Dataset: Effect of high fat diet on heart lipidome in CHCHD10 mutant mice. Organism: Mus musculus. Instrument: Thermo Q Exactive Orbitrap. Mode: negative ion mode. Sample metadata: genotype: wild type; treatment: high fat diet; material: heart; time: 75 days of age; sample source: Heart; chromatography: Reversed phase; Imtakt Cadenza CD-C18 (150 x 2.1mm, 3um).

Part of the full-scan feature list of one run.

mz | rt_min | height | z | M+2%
231.9321 | 0.14 | 3.0e5 | - | -
494.7910 | 0.14 | 1.4e5 | - | -
348.8600 | 0.14 | 1.2e5 | - | -
834.5318 | 0.14 | 1.2e5 | 1 | -
568.7208 | 0.14 | 5.5e4 | 1 | -
249.9787 | 0.16 | 5.8e5 | 1 | -
235.9266 | 0.16 | 5.0e5 | 1 | -
225.8978 | 0.16 | 2.1e5 | - | -
239.9499 | 0.16 | 1.6e5 | - | -
252.9169 | 0.16 | 1.3e5 | - | -
465.7875 | 0.16 | 1.3e5 | - | -
656.7168 | 0.16 | 1.2e5 | - | -
266.9689 | 0.16 | 8.9e4 | - | -
673.7069 | 0.16 | 7.2e4 | 1 | -
496.7912 | 0.16 | 7.0e4 | - | -
227.8950 | 0.16 | 6.3e4 | - | -
207.9316 | 0.16 | 6.3e4 | - | -
215.8689 | 0.16 | 5.5e4 | - | -
556.7207 | 0.18 | 5.2e4 | 1 | 68
336.8595 | 0.21 | 2.5e5 | - | -
232.7644 | 0.21 | 1.3e5 | - | -
234.7619 | 0.21 | 9.3e4 | - | -
230.7667 | 0.21 | 7.1e4 | - | -
468.8181 | 0.21 | 6.2e4 | - | -
482.7911 | 0.21 | 5.7e4 | - | -
355.8501 | 0.21 | 5.4e4 | - | -
307.8567 | 0.23 | 1.3e5 | - | -
466.8175 | 0.23 | 9.3e4 | - | -
320.8870 | 0.25 | 1.2e5 | - | -
207.9190 | 0.27 | 6.8e4 | - | -
326.8307 | 0.27 | 6.0e4 | - | -
214.8805 | 0.33 | 8.1e4 | - | -
304.9148 | 1.59 | 9.0e4 | - | -
690.0286 | 1.78 | 8.6e4 | 1 | -
696.0461 | 1.78 | 6.5e4 | 1 | -
658.9875 | 1.78 | 5.5e4 | 1 | -
712.0117 | 1.78 | 5.4e4 | - | -
628.0575 | 1.80 | 2.9e5 | 1 | -
806.1336 | 1.80 | 1.3e5 | 1 | -
587.0322 | 1.80 | 6.8e4 | - | -
325.0150 | 1.82 | 3.0e5 | - | -
662.1030 | 1.82 | 1.5e5 | - | -
339.2005 | 1.82 | 1.2e5 | - | -
618.0864 | 1.82 | 9.7e4 | - | -
782.1357 | 1.82 | 7.8e4 | - | -
293.1765 | 1.82 | 7.1e4 | 1 | -
555.0867 | 1.82 | 6.7e4 | - | -
588.0769 | 1.82 | 5.3e4 | - | -
827.2692 | 1.82 | 5.3e4 | - | -
314.0192 | 1.84 | 6.4e5 | - | -
421.0758 | 1.84 | 6.2e5 | - | -
542.0703 | 1.84 | 5.2e5 | - | -
445.0535 | 1.84 | 5.0e5 | 1 | -
613.1407 | 1.84 | 4.5e5 | 1 | -
333.0596 | 1.84 | 4.4e5 | - | -
560.0806 | 1.84 | 4.2e5 | 1 | -
593.0907 | 1.84 | 3.7e5 | - | -
231.9318 | 1.84 | 3.6e5 | - | -
572.1151 | 1.84 | 2.6e5 | 1 | -
405.0743 | 1.84 | 2.3e5 | - | -
662.1586 | 1.84 | 2.2e5 | 1 | -
311.1694 | 1.84 | 2.2e5 | - | -
270.0293 | 1.84 | 2.2e5 | - | -
325.1850 | 1.84 | 2.2e5 | - | -
717.0660 | 1.84 | 2.1e5 | - | -
353.0482 | 1.84 | 1.9e5 | - | -
430.9925 | 1.84 | 1.8e5 | - | -
772.1792 | 1.84 | 1.8e5 | - | -
544.0757 | 1.84 | 1.7e5 | - | -
728.1538 | 1.84 | 1.7e5 | - | -
686.1432 | 1.84 | 1.7e5 | - | -
428.0271 | 1.84 | 1.5e5 | - | -
571.1302 | 1.84 | 1.3e5 | - | -
230.1512 | 1.84 | 1.2e5 | - | -
595.1433 | 1.84 | 1.1e5 | - | -
558.0650 | 1.84 | 9.3e4 | - | -
297.1536 | 1.84 | 9.1e4 | - | -
748.0207 | 1.84 | 8.8e4 | - | -
711.2210 | 1.84 | 8.4e4 | - | -
429.0639 | 1.84 | 7.7e4 | - | -
539.1133 | 1.84 | 7.5e4 | - | -
600.1129 | 1.84 | 7.2e4 | - | -
652.0820 | 1.84 | 6.4e4 | - | -
540.0543 | 1.84 | 6.4e4 | - | -
232.9318 | 1.84 | 5.7e4 | - | -
296.0083 | 1.86 | 6.8e5 | - | -
224.0236 | 1.86 | 6.3e5 | - | -
336.0165 | 1.86 | 6.1e5 | - | -
577.0595 | 1.86 | 5.7e5 | - | -
323.0289 | 1.86 | 5.3e5 | - | -
716.0844 | 1.86 | 5.2e5 | - | -
732.0555 | 1.86 | 3.3e5 | - | -
308.0991 | 1.86 | 3.2e5 | - | -
337.0781 | 1.86 | 2.3e5 | - | -
239.0345 | 1.86 | 2.3e5 | - | -
289.0334 | 1.86 | 2.2e5 | - | -
299.0379 | 1.86 | 2.1e5 | - | -
633.2042 | 1.86 | 2.0e5 | - | -
300.0396 | 1.86 | 2.0e5 | - | -
665.2154 | 1.86 | 1.8e5 | - | -
